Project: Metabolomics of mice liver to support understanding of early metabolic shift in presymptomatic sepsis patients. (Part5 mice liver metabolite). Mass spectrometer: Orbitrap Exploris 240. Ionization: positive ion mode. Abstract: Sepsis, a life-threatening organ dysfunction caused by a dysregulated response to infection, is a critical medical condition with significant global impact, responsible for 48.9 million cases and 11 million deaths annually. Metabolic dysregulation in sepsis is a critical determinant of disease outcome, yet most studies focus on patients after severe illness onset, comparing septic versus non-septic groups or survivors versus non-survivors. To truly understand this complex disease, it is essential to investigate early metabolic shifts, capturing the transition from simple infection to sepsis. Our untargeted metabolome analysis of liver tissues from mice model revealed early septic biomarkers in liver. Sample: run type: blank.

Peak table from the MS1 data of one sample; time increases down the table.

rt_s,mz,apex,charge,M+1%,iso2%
93,470.811,1.9e5,-,-,-
93,480.836,1.6e5,-,-,-
93,90.971,1.5e5,-,-,-
93,463.808,1.4e5,-,-,-
93,482.835,1.3e5,-,-,-
93,72.961,1.0e5,-,-,-
93,467.801,9.4e4,-,-,-
93,181.951,9.1e4,-,-,-
93,488.822,9.0e4,-,-,-
93,114.066,8.5e4,-,-,-
93,485.811,8.4e4,-,-,-
93,481.818,8.1e4,-,-,-
93,164.948,7.2e4,-,-,-
93,505.830,6.8e4,-,-,-
93,180.967,6.6e4,-,-,-
93,471.795,6.3e4,-,-,-
93,279.884,6.3e4,-,-,-
93,309.870,5.9e4,-,-,-
93,445.798,5.6e4,-,-,-
93,94.065,4.8e4,-,-,-
93,466.819,4.3e4,-,-,-
93,160.961,4.1e4,-,-,-
93,489.805,4.0e4,-,-,-
93,465.807,3.5e4,-,-,-
93,184.073,3.5e4,-,-,-
93,408.787,3.4e4,-,-,-
93,487.838,3.4e4,-,-,-
93,478.840,3.4e4,-,-,-
93,135.945,3.3e4,-,-,-
93,483.817,3.3e4,-,-,-
93,172.008,3.0e4,-,-,-
93,178.956,2.7e4,-,-,-
93,425.814,2.6e4,-,-,-
93,214.107,2.6e4,-,-,-
93,426.798,2.5e4,-,-,-
93,486.830,2.4e4,-,-,-
93,145.930,2.3e4,-,-,-
93,275.889,2.3e4,-,-,-
93,144.013,2.1e4,-,-,-
93,308.887,2.1e4,-,-,-
93,272.881,2.1e4,-,-,-
93,104.951,2.1e4,-,-,-
93,102.971,2.0e4,-,-,-
93,461.812,2.0e4,-,-,-
93,263.865,2.0e4,-,-,-
93,162.076,1.9e4,-,-,-
93,495.796,1.9e4,-,-,-
93,134.003,1.8e4,-,-,-
93,170.997,1.8e4,-,-,-
93,212.113,1.8e4,-,-,-
93,166.086,1.7e4,-,-,-
94,154.982,4.1e4,-,-,-
95,75.055,2.0e4,-,-,-
96,103.050,4.7e4,-,-,-
99,88.076,2.4e5,-,-,-
100,150.112,3.8e4,-,-,-
100,88.968,2.0e4,-,-,-
102,366.798,1.8e4,-,-,-
104,115.037,1.8e4,-,-,-
106,192.123,2.8e4,-,-,-
106,398.805,2.7e4,-,-,-
107,174.112,2.8e4,-,-,-
110,295.892,4.7e4,-,-,-
110,322.916,3.4e4,-,-,-
111,254.139,3.7e4,-,-,-
112,88.076,2.4e5,-,-,-
112,173.961,5.5e4,-,-,-
112,163.977,3.8e4,-,-,-
112,429.823,3.1e4,-,-,-
113,431.818,1.2e5,1,20,21
113,159.013,1.1e5,-,-,-
113,88.968,3.4e4,-,-,-
113,190.988,2.3e4,-,-,-
113,178.123,2.1e4,-,-,-
113,391.284,1.8e4,-,-,-
113,131.961,2.3e4,-,-,-
113,277.881,2.3e4,-,-,-
114,109.101,2.7e4,-,-,-
114,430.823,2.2e4,-,-,-
114,130.963,1.9e4,-,-,-
115,75.044,5.1e4,-,-,-
115,225.126,3.7e4,-,-,-
115,119.070,3.4e4,-,-,-
115,258.901,2.5e4,-,-,-
115,257.211,2.4e4,-,-,-
115,102.972,2.2e4,-,-,-
115,184.118,2.1e4,-,-,-
115,114.066,7.6e4,-,-,-
115,149.961,4.9e4,-,-,-
116,167.091,3.2e5,1,6,-
116,104.963,8.4e4,-,-,-
117,132.958,2.8e5,-,-,-
117,149.081,3.4e4,-,-,-
117,93.055,2.2e4,-,-,-
118,189.073,1.4e5,-,-,-
118,146.118,1.3e5,1,8,-
118,192.972,2.4e4,-,-,-
118,260.878,2.2e4,-,-,-
119,677.335,2.8e4,-,-,-
121,660.308,1.8e4,-,-,-
